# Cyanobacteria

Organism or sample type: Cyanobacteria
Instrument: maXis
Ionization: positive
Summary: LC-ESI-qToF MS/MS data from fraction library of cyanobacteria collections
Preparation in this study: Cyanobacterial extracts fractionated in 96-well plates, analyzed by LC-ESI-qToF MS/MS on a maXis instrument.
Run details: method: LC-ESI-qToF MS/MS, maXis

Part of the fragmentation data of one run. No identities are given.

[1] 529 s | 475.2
mz:
443.2, 444.2, 445.2, 475.2, 475.3, 474.8
height:
100, 42, 14, 11, 7, 7

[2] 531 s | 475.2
mz:
443.2, 444.2, 445.2, 475.2, 446.2, 473.3, 475.3
height:
100, 41, 21, 11, 7, 6, 5

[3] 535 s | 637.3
mz:
227.0, 444.2, 470.2, 343.1, 298.1, 634.6, 362.9, 499.8, 159.0, 352.3, 466.4, 637.3, 275.1, 523.8
height:
100, 52, 46, 45, 43, 39, 33, 33, 32, 32, 32, 32, 32, 32

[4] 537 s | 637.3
mz:
227.0, 356.1, 362.9, 637.4, 634.3, 455.7, 195.0, 447.2, 288.9, 635.3, 159.0, 220.9, 593.1, 225.0
height:
100, 88, 57, 54, 51, 50, 44, 44, 37, 37, 36, 36, 36, 35

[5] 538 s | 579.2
mz:
579.2, 579.4, 547.4, 558.2, 184.4, 159.0, 396.7, 542.4, 376.0, 405.7, 404.1, 577.4, 520.3, 442.9
height:
100, 10, 8, 7, 6, 6, 6, 6, 6, 6, 6, 6, 6, 6

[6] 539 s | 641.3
mz:
641.3, 639.3, 226.9, 638.3, 444.2, 639.4, 640.9, 289.0, 530.5, 118.1, 641.5, 362.8, 383.2, 571.5
height:
100, 16, 7, 7, 6, 5, 5, 5, 5, 5, 4, 4, 4, 4

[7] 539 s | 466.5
mz:
466.5, 466.3, 426.0, 466.3, 466.8, 176.1, 141.2, 324.0, 263.9, 359.1, 430.3, 301.2, 411.0, 357.1
height:
100, 12, 5, 5, 5, 4, 4, 4, 4, 4, 4, 4, 4, 4

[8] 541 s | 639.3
mz:
639.3, 227.0, 444.2, 428.2, 447.2, 638.9, 438.2, 159.0, 523.3, 115.3, 133.0, 631.1, 293.2, 303.0
height:
100, 3, 3, 2, 2, 2, 2, 2, 2, 2, 2, 2, 2, 2

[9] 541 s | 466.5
mz:
466.5, 311.2, 463.3, 242.3, 258.2, 203.1, 253.5, 427.3, 109.0, 390.3, 131.1, 192.1, 419.3, 241.3
height:
100, 5, 4, 4, 4, 4, 4, 4, 4, 4, 3, 3, 3, 3

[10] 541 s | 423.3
mz:
423.3, 319.2, 303.1, 318.2, 288.9, 225.1, 423.3, 190.1, 213.1, 226.1, 373.8, 347.3, 186.3, 357.1
height:
100, 31, 22, 18, 15, 13, 11, 10, 10, 9, 9, 9, 9, 9

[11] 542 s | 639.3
mz:
639.3, 226.9, 339.1, 340.1, 639.4, 346.2, 369.3, 325.1, 572.8, 169.0, 181.2, 319.1, 415.2, 428.2
height:
100, 7, 4, 4, 3, 3, 3, 3, 3, 3, 3, 3, 3, 3

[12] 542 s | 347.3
mz:
347.3, 279.2, 338.1, 345.3, 208.1, 223.1, 305.2, 338.6, 242.2, 161.0, 247.1, 309.2, 345.3, 278.2
height:
100, 13, 11, 9, 9, 8, 8, 8, 8, 8, 8, 8, 8, 7

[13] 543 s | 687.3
mz:
687.3, 227.0, 78.5, 446.2, 233.2, 687.4, 623.3, 685.3, 159.0, 552.9, 687.0, 239.1, 455.2, 643.4
height:
100, 11, 9, 9, 8, 8, 7, 7, 7, 7, 7, 7, 6, 6

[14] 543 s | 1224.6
mz:
623.3, 624.3, 625.3, 626.3, 622.3
height:
100, 49, 17, 8, 5

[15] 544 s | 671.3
mz:
671.3, 551.2, 227.0, 523.2, 462.2, 461.2, 669.3, 492.3, 552.2, 105.1, 571.3, 598.1, 457.1, 279.1
height:
100, 38, 18, 18, 17, 16, 13, 12, 12, 12, 10, 10, 9, 9

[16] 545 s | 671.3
mz:
671.3, 461.2, 444.2, 671.2, 227.0, 551.2, 445.2, 484.9, 639.3, 357.2, 385.2, 252.9, 391.2, 159.0
height:
100, 23, 21, 21, 20, 20, 16, 13, 13, 12, 12, 11, 11, 11

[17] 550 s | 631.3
mz:
631.3, 424.9, 430.9, 362.9, 227.0, 115.3, 631.1, 474.1, 347.3, 243.1, 589.3, 215.1, 629.8, 631.0
height:
100, 22, 19, 17, 14, 11, 10, 8, 8, 7, 7, 7, 7, 7

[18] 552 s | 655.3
mz:
655.3, 550.2, 551.2, 653.3, 624.3, 625.3, 227.0, 535.2, 589.4, 294.2, 626.3, 451.1, 413.4, 277.1
height:
100, 27, 26, 19, 16, 14, 13, 12, 9, 8, 8, 8, 7, 7

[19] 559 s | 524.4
mz:
291.2, 524.4, 522.6, 484.2, 330.1, 292.2, 271.1, 293.2, 486.2, 248.8, 253.0, 521.6, 204.0, 73.5
height:
100, 46, 38, 29, 19, 15, 10, 9, 9, 7, 7, 7, 7, 7

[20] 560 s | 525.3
mz:
291.2, 525.3, 330.1, 292.2, 484.2, 522.6, 486.2, 331.1
height:
100, 88, 26, 18, 9, 8, 6, 6

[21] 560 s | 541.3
mz:
291.2, 541.3, 539.3, 292.2, 189.6, 539.2, 255.1, 133.1, 119.1, 222.1, 308.2, 119.9, 415.0, 541.4
height:
100, 59, 19, 13, 12, 11, 11, 10, 10, 10, 10, 9, 9, 9

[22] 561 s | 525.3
mz:
291.2, 525.3, 522.6, 292.2, 330.1, 523.6, 293.1, 484.2, 525.3, 388.8, 293.2, 486.2, 523.3, 331.1
height:
100, 61, 34, 28, 27, 16, 13, 10, 10, 8, 7, 7, 5, 5

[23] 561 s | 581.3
mz:
355.1, 444.2, 356.1, 445.2, 446.2, 579.3, 357.1, 543.3, 539.3, 528.7, 194.2, 343.0, 388.9, 579.3
height:
100, 24, 22, 15, 8, 7, 7, 6, 6, 5, 5, 5, 5, 5

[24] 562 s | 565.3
mz:
339.1, 428.2, 340.1, 227.0, 362.9, 429.2, 159.0, 160.0, 371.2, 565.3, 339.0, 444.2, 235.1, 338.8
height:
100, 39, 37, 31, 27, 19, 15, 12, 12, 11, 11, 11, 11, 11

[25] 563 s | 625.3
mz:
625.3, 226.9, 623.4, 473.2, 356.9, 592.9, 625.7, 622.4, 159.0, 340.1, 622.3, 174.0, 489.1, 105.1
height:
100, 16, 14, 12, 11, 11, 10, 10, 10, 9, 9, 9, 9, 9

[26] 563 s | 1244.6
mz:
641.3, 642.3, 643.3, 639.3, 644.3, 645.3
height:
100, 56, 26, 7, 6, 6

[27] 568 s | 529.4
mz:
444.2, 355.1, 529.4, 529.4, 292.2, 356.1, 305.9, 527.4, 355.2, 257.1, 435.4, 243.1, 344.1, 288.2
height:
100, 77, 47, 30, 21, 19, 14, 13, 12, 11, 11, 11, 10, 10

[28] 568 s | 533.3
mz:
355.1, 444.2, 356.1, 445.2, 446.2, 357.1, 533.2
height:
100, 69, 33, 31, 11, 9, 9

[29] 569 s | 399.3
mz:
399.3, 388.1, 396.4, 161.3, 199.2, 263.9, 391.5, 235.2, 177.2, 287.1, 359.1, 161.1, 200.9, 135.1
height:
100, 4, 4, 4, 4, 4, 3, 3, 3, 3, 3, 3, 3, 3

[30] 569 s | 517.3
mz:
339.1, 428.2, 514.4, 340.1, 429.2, 413.2, 515.4, 496.4, 517.3, 187.0, 111.0, 414.2, 482.4, 435.2
height:
100, 59, 49, 42, 31, 25, 16, 15, 13, 13, 11, 11, 11, 10

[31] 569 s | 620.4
mz:
620.4, 617.4, 618.4, 227.0, 314.3, 403.2, 513.2, 259.1, 423.3, 584.3, 284.9, 209.0, 497.4, 617.3
height:
100, 15, 15, 11, 10, 10, 10, 10, 10, 10, 10, 9, 9, 9

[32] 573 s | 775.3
mz:
399.3, 775.3, 400.3, 401.3, 670.2
height:
100, 78, 32, 4, 4

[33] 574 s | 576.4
mz:
576.4, 355.1, 574.4, 573.9, 442.9, 573.4, 573.3, 226.9, 428.2, 439.8, 571.4, 390.8, 576.2, 487.3
height:
100, 15, 11, 11, 10, 10, 8, 7, 7, 6, 6, 6, 6, 6

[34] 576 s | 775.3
mz:
399.3, 775.3, 400.3, 428.2, 401.3
height:
100, 100, 39, 6, 5

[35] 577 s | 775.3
mz:
775.3, 399.3, 400.3, 401.3, 670.2, 226.9, 339.1, 671.3, 642.3, 436.9, 504.8, 563.4, 641.2, 773.4
height:
100, 46, 18, 5, 4, 3, 3, 3, 2, 2, 2, 2, 2, 2

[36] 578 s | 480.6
mz:
480.6, 443.7, 399.2, 163.1, 478.3, 463.3, 254.3, 256.3, 199.8, 239.1, 288.9, 327.2, 400.2, 480.2
height:
100, 7, 6, 6, 6, 6, 6, 6, 6, 6, 6, 6, 6, 6

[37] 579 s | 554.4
mz:
554.4, 551.6, 552.4, 552.6, 550.6, 551.9, 233.1, 232.1, 542.8, 551.4, 484.0, 544.8, 358.3, 493.3
height:
100, 20, 9, 7, 7, 5, 5, 4, 4, 4, 4, 4, 4, 4

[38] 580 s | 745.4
mz:
745.3, 226.9, 641.3, 472.9, 743.3, 745.6, 700.3, 495.6, 599.0, 366.3, 187.1, 405.3, 742.8, 371.2
height:
100, 15, 14, 13, 12, 11, 10, 10, 10, 9, 9, 9, 9, 9

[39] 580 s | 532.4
mz:
532.4, 529.4, 530.4, 530.5, 355.1, 529.9, 356.1, 399.2, 226.9, 444.2, 451.2, 493.3, 532.6, 343.1
height:
100, 30, 25, 16, 14, 14, 13, 13, 10, 10, 9, 8, 8, 8

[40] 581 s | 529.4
mz:
529.4, 529.4, 527.4, 110.0, 431.7, 521.4, 395.2, 320.7, 297.2, 226.9, 331.1, 130.0, 314.2, 153.1
height:
100, 51, 31, 26, 25, 24, 23, 23, 22, 22, 22, 19, 19, 19

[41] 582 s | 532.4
mz:
532.4, 529.4, 444.2, 529.4, 529.9, 339.1, 355.1, 530.4, 530.4, 226.9, 232.1, 530.5, 532.7, 529.8
height:
100, 17, 15, 11, 10, 10, 9, 8, 8, 7, 6, 6, 5, 5

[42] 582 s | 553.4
mz:
553.4, 550.6, 551.6, 445.2, 214.7, 287.2, 339.1, 551.9, 178.2, 272.2, 340.4, 486.4, 148.1, 299.1
height:
100, 30, 16, 10, 9, 9, 8, 8, 8, 8, 8, 8, 8, 8

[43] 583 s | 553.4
mz:
553.4, 550.6, 551.6, 551.3, 551.9, 420.9, 551.4, 550.5, 542.9, 450.9, 299.2, 336.3, 339.1, 543.9
height:
100, 41, 26, 12, 10, 9, 8, 7, 6, 6, 6, 6, 5, 5

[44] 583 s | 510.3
mz:
510.3, 508.6, 508.5, 442.9, 277.2, 510.6, 507.3, 227.0, 329.2, 492.6, 367.2, 399.2, 146.1, 284.3
height:
100, 45, 43, 15, 14, 13, 11, 10, 9, 9, 9, 8, 8, 8

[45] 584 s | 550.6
mz:
550.6, 355.1, 185.1, 550.4, 299.2, 340.1, 317.2, 482.4, 161.1, 444.2, 283.2, 548.3, 518.3, 159.0
height:
100, 32, 19, 19, 18, 18, 18, 17, 17, 17, 16, 15, 15, 14

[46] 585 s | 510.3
mz:
510.3, 508.6, 508.5, 510.6, 208.1, 399.3, 413.3, 292.2, 318.8, 359.2, 397.2, 414.3, 243.2, 345.2
height:
100, 49, 32, 8, 7, 7, 7, 5, 5, 4, 4, 4, 4, 4

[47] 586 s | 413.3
mz:
413.3, 410.5, 411.5, 411.3, 371.2, 413.2, 411.2, 413.4, 198.0, 356.2, 302.1, 391.8, 410.3, 413.0
height:
100, 15, 7, 7, 4, 3, 3, 2, 2, 2, 2, 2, 2, 2

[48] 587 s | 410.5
mz:
410.5, 371.2, 337.3, 222.1, 130.2, 100.3, 315.2, 312.3, 129.7, 372.2, 407.3, 333.1, 343.7, 330.5
height:
100, 46, 24, 21, 20, 20, 18, 18, 17, 16, 16, 15, 15, 15

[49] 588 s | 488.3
mz:
488.3, 413.3, 226.9, 100.8, 485.4, 488.4, 376.3, 273.2, 450.2, 481.3, 486.4, 434.3, 316.2, 344.1
height:
100, 11, 10, 8, 8, 7, 7, 7, 7, 6, 6, 6, 6, 5

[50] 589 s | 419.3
mz:
419.3, 359.3, 360.3, 122.1, 361.3, 318.2, 266.2, 104.8, 416.4, 417.3, 227.0, 267.2, 340.2, 353.1
height:
100, 26, 13, 7, 7, 6, 6, 6, 6, 5, 5, 5, 5, 5

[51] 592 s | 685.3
mz:
639.3, 640.3, 685.3, 641.3, 227.0, 683.3, 626.3, 159.0, 642.3, 682.3, 685.5, 625.3, 291.2, 293.2
height:
100, 43, 41, 21, 10, 8, 7, 6, 5, 5, 5, 4, 4, 4

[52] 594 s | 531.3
mz:
339.1, 428.2, 340.1, 497.4, 529.4, 114.7, 429.2, 149.0, 531.3, 531.4, 317.9, 159.1, 226.1, 492.7
height:
100, 56, 20, 20, 13, 13, 12, 12, 12, 11, 11, 10, 10, 10

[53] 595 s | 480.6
mz:
480.5, 413.3, 311.2, 480.4, 414.3, 462.3, 463.3, 461.3, 463.3, 194.1, 243.3, 173.1, 329.2, 343.3
height:
100, 55, 16, 15, 12, 11, 11, 10, 10, 8, 8, 7, 7, 7

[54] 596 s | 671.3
mz:
639.3, 671.3, 640.3, 534.2, 535.2, 641.3, 226.9, 357.1, 642.3, 643.3, 621.3, 279.2, 543.4, 352.2
height:
100, 92, 47, 24, 19, 10, 9, 7, 7, 6, 6, 6, 6, 6

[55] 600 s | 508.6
mz:
508.5, 508.6, 413.3, 506.3, 505.3, 395.2, 465.3, 158.0, 298.9, 159.0, 409.2, 477.1, 221.1, 236.1
height:
100, 76, 31, 23, 16, 14, 11, 11, 10, 10, 10, 9, 9, 9

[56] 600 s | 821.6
mz:
429.2, 821.6, 430.2, 413.3, 227.0, 427.3, 414.3, 415.3, 432.2, 428.3, 430.9, 171.0, 431.3, 353.1
height:
100, 49, 43, 42, 21, 14, 12, 11, 10, 10, 10, 9, 9, 9

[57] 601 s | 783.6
mz:
393.3, 413.3, 394.3, 414.3, 395.3, 415.3
height:
100, 52, 20, 14, 5, 4

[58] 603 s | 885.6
mz:
495.3, 413.3, 496.3, 494.6, 414.3, 885.6, 495.6, 497.3
height:
100, 48, 31, 17, 14, 7, 7, 5

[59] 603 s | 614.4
mz:
614.4, 227.0, 345.0, 301.0, 457.1, 149.0, 291.1, 559.3, 372.2, 249.0, 372.7, 263.1, 159.0, 321.0
height:
100, 51, 23, 23, 22, 21, 20, 18, 18, 16, 16, 16, 15, 14

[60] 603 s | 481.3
mz:
413.3, 414.3, 415.3, 481.5
height:
100, 31, 8, 7
